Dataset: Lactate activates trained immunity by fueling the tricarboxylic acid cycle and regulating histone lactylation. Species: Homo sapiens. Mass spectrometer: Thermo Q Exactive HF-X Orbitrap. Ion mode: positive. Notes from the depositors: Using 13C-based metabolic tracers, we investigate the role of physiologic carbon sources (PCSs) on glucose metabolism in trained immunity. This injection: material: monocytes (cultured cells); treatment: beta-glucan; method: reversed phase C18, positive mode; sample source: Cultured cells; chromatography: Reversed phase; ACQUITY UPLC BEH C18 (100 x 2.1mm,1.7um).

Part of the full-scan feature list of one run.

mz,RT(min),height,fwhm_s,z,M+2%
409.3145,7.70,3.4e4,4,1,-
594.5226,7.70,2.0e4,3,-,-
471.2599,7.70,1.5e4,9,-,-
630.4626,7.70,1.4e4,3,1,-
391.3524,7.70,1.3e4,4,-,-
411.2932,7.70,1.2e4,3,-,-
530.2877,7.70,1.1e4,4,-,-
616.4226,7.70,1.1e4,2,-,-
443.2522,7.70,9.8e3,4,-,-
472.3476,7.70,9.6e3,4,-,-
612.4518,7.70,1.4e5,4,1,8
576.5117,7.70,1.2e5,3,-,-
595.5186,7.70,7.2e4,3,1,-
600.4518,7.70,6.4e4,3,1,-
475.2816,7.70,4.9e4,55,-,-
634.4338,7.70,4.5e4,3,1,-
603.4603,7.70,3.4e4,2,1,38
569.5223,7.70,3.2e4,2,1,-
580.3032,7.70,2.4e4,9,-,-
487.2549,7.70,2.2e4,8,1,-
622.4331,7.70,2.1e4,2,1,-
583.5170,7.70,1.6e4,3,1,31
395.1725,7.70,1.6e4,2,-,-
561.5338,7.70,1.3e4,2,-,-
492.2719,7.70,1.2e4,8,-,-
398.1806,7.70,1.2e4,3,-,-
396.1804,7.70,1.2e4,3,-,-
413.3346,7.70,1.0e4,3,-,-
437.1930,7.72,1.4e5,4,1,4
621.5334,7.72,4.7e4,3,1,-
624.2934,7.73,1.8e4,4,1,-
620.5375,7.73,1.2e4,3,-,-
500.3793,7.73,1.1e4,6,-,-
599.5523,7.74,6.5e4,3,1,-
422.2568,7.74,2.6e4,5,1,-
598.5565,7.74,1.5e4,3,-,-
475.3415,7.74,1.4e4,4,1,-
419.2690,7.74,1.2e4,4,-,-
621.6853,7.74,1.0e4,4,3,-
614.3581,7.74,6.0e4,4,3,-
460.2688,7.74,1.6e4,5,1,-
449.2755,7.74,1.0e4,5,-,-
560.2979,7.76,1.3e5,11,1,-
632.3549,7.77,1.4e5,14,1,-
594.3403,7.77,1.4e5,8,1,6
590.3086,7.77,1.2e5,17,1,-
424.3053,7.77,6.2e4,4,1,-
473.3258,7.77,5.5e4,4,1,-
552.2944,7.77,4.6e4,8,1,-
518.2514,7.77,4.5e4,16,1,-
410.2896,7.77,4.0e4,4,-,-
495.3079,7.77,2.7e4,4,1,45
568.3241,7.77,2.6e4,5,1,-
490.3525,7.77,2.6e4,4,1,-
455.3151,7.77,2.0e4,4,1,-
428.3343,7.77,1.2e4,4,-,-
432.2437,7.77,1.2e4,8,-,-
493.2923,7.79,9.7e4,53,-,-
397.3053,7.79,1.2e4,6,-,-
515.3146,7.79,1.0e4,7,-,-
510.2826,7.80,1.0e5,7,1,-
450.3785,7.80,5.2e4,5,1,-
471.3101,7.80,2.7e4,6,1,-
633.2542,7.80,1.5e4,4,1,-
438.3210,7.80,1.3e4,5,-,-
488.3367,7.80,1.3e4,5,-,-
439.3198,7.80,1.1e4,10,-,-
606.4727,7.80,9.9e3,3,-,-
550.3143,7.81,1.1e5,8,1,-
608.3745,7.81,2.3e4,3,2,-
470.8184,7.81,2.0e4,4,2,-
478.1970,7.81,1.1e4,7,-,-
572.2960,7.82,3.7e4,7,1,-
457.3308,7.82,2.1e4,10,1,-
412.2452,7.82,1.3e4,3,-,-
574.3114,7.83,1.7e5,6,1,5
582.2803,7.83,3.9e4,9,1,-
508.2666,7.83,2.6e4,8,-,-
494.4050,7.83,2.3e4,4,1,-
518.2877,7.83,2.3e4,4,1,-
532.2662,7.83,1.7e4,9,-,-
484.3741,7.83,1.2e4,4,-,-
411.1047,7.83,1.2e4,4,-,-
409.1516,7.83,1.2e4,20,-,-
508.3165,7.84,8.6e4,4,2,-
542.2877,7.84,8.4e4,5,1,-
602.3106,7.84,7.9e4,5,1,-
407.2787,7.84,3.4e4,9,-,-
596.2975,7.84,3.0e4,16,-,-
408.2718,7.84,2.9e4,7,1,-
468.3794,7.84,2.5e4,4,1,-
564.2692,7.84,2.3e4,4,1,-
557.8501,7.84,2.0e4,4,2,-
518.3166,7.84,1.9e4,6,1,-
431.2648,7.84,1.9e4,12,-,-
449.2508,7.84,1.4e4,15,-,-
430.3158,7.84,1.2e4,14,-,-
495.1883,7.84,1.2e4,5,-,-
458.3473,7.84,9.9e3,5,-,-
476.2407,7.84,9.2e3,4,-,-
